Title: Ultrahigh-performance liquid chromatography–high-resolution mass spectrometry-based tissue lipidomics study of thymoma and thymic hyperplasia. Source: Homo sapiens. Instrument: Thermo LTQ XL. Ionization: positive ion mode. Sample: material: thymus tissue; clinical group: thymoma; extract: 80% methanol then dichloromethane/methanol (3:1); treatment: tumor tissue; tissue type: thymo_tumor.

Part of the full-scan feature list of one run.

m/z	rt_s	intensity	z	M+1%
760.252	517	8.6e3	-	-
732.609	518	7.5e4	-	-
819.606	518	2.6e4	-	-
760.397	518	1.9e4	1	49
760.806	518	1.5e4	-	-
742.539	518	1.4e4	-	-
735.524	518	1.3e4	-	-
760.280	518	1.2e4	-	-
812.542	519	3.8e4	-	-
760.447	519	2.7e4	-	-
789.546	519	1.7e4	-	-
743.578	519	1.4e4	-	-
779.559	519	1.4e4	-	-
759.610	519	1.1e4	-	-
795.627	519	3.1e4	1	59
760.860	519	1.6e4	-	-
761.721	519	9.4e3	-	-
186.855	519	8.6e3	-	-
812.645	520	2.7e4	-	-
758.616	520	1.5e4	-	-
812.677	520	1.4e4	-	-
537.535	520	1.3e4	-	-
734.612	521	4.7e4	-	-
812.579	521	2.2e4	-	-
792.569	521	1.4e4	1	64
771.578	521	1.2e4	-	-
761.422	521	1.0e4	3	133
786.668	522	9.7e4	-	-
761.541	522	5.5e4	-	-
200.057	522	4.0e4	-	-
812.652	522	2.5e4	-	-
842.579	522	2.5e4	-	-
762.627	522	2.2e4	-	-
251.144	522	1.4e4	-	-
198.268	522	1.2e4	-	-
198.187	523	5.4e4	-	-
786.699	523	5.1e4	1	43
786.503	523	5.1e4	1	49
902.568	523	1.9e4	-	-
728.550	523	1.9e4	-	-
825.558	523	1.7e4	-	-
907.610	523	1.6e4	-	-
1188.862	523	1.1e4	-	-
294.577	523	1.0e4	-	-
338.332	523	9.0e3	-	-
761.553	524	6.7e4	-	-
760.663	524	6.5e4	-	-
787.681	524	4.0e4	-	-
734.534	524	3.9e4	-	-
787.524	524	2.8e4	-	-
788.566	524	2.6e4	-	-
786.761	524	2.2e4	-	-
786.440	524	2.2e4	-	-
760.840	524	1.7e4	-	-
797.589	524	1.6e4	-	-
793.067	524	1.4e4	2	63
787.422	524	1.2e4	-	-
806.075	524	1.0e4	-	-
137.046	524	1.0e4	-	-
780.236	524	1.0e4	-	-
283.548	524	8.8e3	-	-
786.805	525	2.0e4	-	-
760.431	525	2.0e4	-	-
786.320	525	1.6e4	-	-
787.779	525	1.4e4	-	-
789.170	525	1.3e4	-	-
193.482	525	9.4e3	-	-
823.639	525	9.0e3	-	-
786.526	526	8.9e4	1	46
760.537	526	6.7e4	-	-
786.708	526	4.1e4	1	53
789.627	526	4.0e4	-	-
786.456	526	3.2e4	3	94
760.415	526	1.9e4	-	-
618.558	526	1.6e4	-	-
785.086	526	1.5e4	-	-
196.778	526	1.4e4	-	-
241.625	526	1.3e4	-	-
692.523	526	1.2e4	-	-
789.544	526	1.0e4	-	-
787.651	526	7.7e4	1	25
787.557	526	4.4e4	-	-
786.344	526	2.3e4	2	76
193.360	526	1.9e4	-	-
760.830	526	1.7e4	-	-
760.385	526	1.4e4	-	-
760.852	526	1.4e4	-	-
786.292	526	1.3e4	-	-
787.467	526	1.3e4	-	-
200.061	526	1.1e4	-	-
786.901	526	1.1e4	-	-
786.213	526	1.0e4	-	-
187.126	526	8.4e3	-	-
196.653	527	5.1e4	2	15
739.547	527	4.6e4	1	25
824.554	527	3.3e4	-	-
787.702	527	2.6e4	1	36
196.904	527	2.6e4	-	-
761.503	527	2.0e4	-	-
762.559	527	1.9e4	-	-
787.749	527	1.8e4	-	-
412.777	527	1.3e4	2	68
200.051	527	1.3e4	-	-
786.262	527	1.2e4	-	-
786.255	527	9.8e3	-	-
786.199	527	9.2e3	-	-
841.576	528	9.2e4	-	-
813.637	528	3.9e4	-	-
786.335	528	2.1e4	2	80
786.369	528	2.0e4	2	115
811.675	528	1.9e4	-	-
786.866	528	1.6e4	-	-
786.827	528	1.4e4	-	-
870.551	528	1.1e4	-	-
757.560	528	1.0e4	-	-
193.488	528	9.5e3	-	-
786.725	529	5.7e4	1	30
786.487	529	4.0e4	-	-
786.432	529	2.6e4	3	115
787.452	529	1.6e4	-	-
761.490	529	1.1e4	-	-
743.580	529	1.0e4	-	-
786.240	529	8.7e3	-	-
810.576	530	6.7e4	1	48
786.688	530	5.9e4	1	44
734.546	530	4.6e4	-	-
198.184	530	4.1e4	-	-
811.561	530	2.5e4	-	-
787.503	530	2.4e4	-	-
787.719	530	2.4e4	-	-
760.726	530	1.8e4	-	-
786.912	530	1.6e4	-	-
786.279	530	1.4e4	-	-
805.574	530	1.2e4	-	-
734.499	530	1.0e4	-	-
786.533	531	8.5e4	1	41
760.654	531	6.3e4	-	-
760.501	531	3.4e4	-	-
786.468	531	3.1e4	1	53
787.757	531	1.5e4	-	-
748.529	531	1.5e4	-	-
833.583	531	1.4e4	-	-
798.093	531	1.2e4	-	-
780.062	531	9.8e3	-	-
808.582	532	8.8e4	-	-
338.341	532	3.3e4	-	-
786.656	533	8.5e4	1	51
760.646	533	6.1e4	-	-
764.558	533	1.7e4	-	-
758.628	533	1.3e4	-	-
810.693	533	1.1e4	-	-
836.669	533	9.4e3	-	-
734.550	534	2.9e4	-	-
825.617	534	2.1e4	-	-
728.604	534	1.2e4	-	-
241.628	534	1.1e4	-	-
540.534	534	2.0e4	1	54
786.817	534	1.6e4	-	-
768.518	535	3.9e4	-	-
200.054	535	3.1e4	-	-
429.560	535	2.1e4	-	-
618.567	535	1.2e4	-	-
852.506	535	1.1e4	-	-
880.591	535	9.4e3	-	-
218.139	535	9.3e3	-	-
577.487	535	9.1e3	-	-
760.534	536	3.3e4	-	-
787.547	536	2.2e4	-	-
810.541	536	1.6e4	-	-
628.502	536	1.2e4	-	-
198.106	536	1.0e4	-	-
846.635	537	4.9e4	1	61
888.645	537	3.0e4	-	-
786.490	537	3.0e4	-	-
660.556	537	2.8e4	1	52
658.540	537	2.3e4	1	45
382.331	537	1.9e4	-	-
760.711	537	1.1e4	-	-
824.614	538	3.9e4	-	-
760.424	538	1.4e4	-	-
627.497	538	1.3e4	-	-
716.560	538	1.3e4	-	-
664.456	538	1.1e4	-	-
315.598	538	9.9e3	-	-
810.484	538	9.7e3	-	-
760.555	539	9.0e4	1	50
768.523	539	5.2e4	1	42
811.650	539	4.8e4	1	38
882.605	539	4.8e4	1	44
198.188	539	4.5e4	-	-
734.540	539	2.3e4	-	-
768.626	539	1.9e4	-	-
192.141	539	1.5e4	-	-
789.546	539	1.1e4	-	-
760.626	540	8.4e4	-	-
627.516	540	2.7e4	1	28
768.510	540	2.6e4	1	44
790.533	540	2.5e4	1	49
889.650	540	2.2e4	-	-
684.556	540	2.1e4	-	-
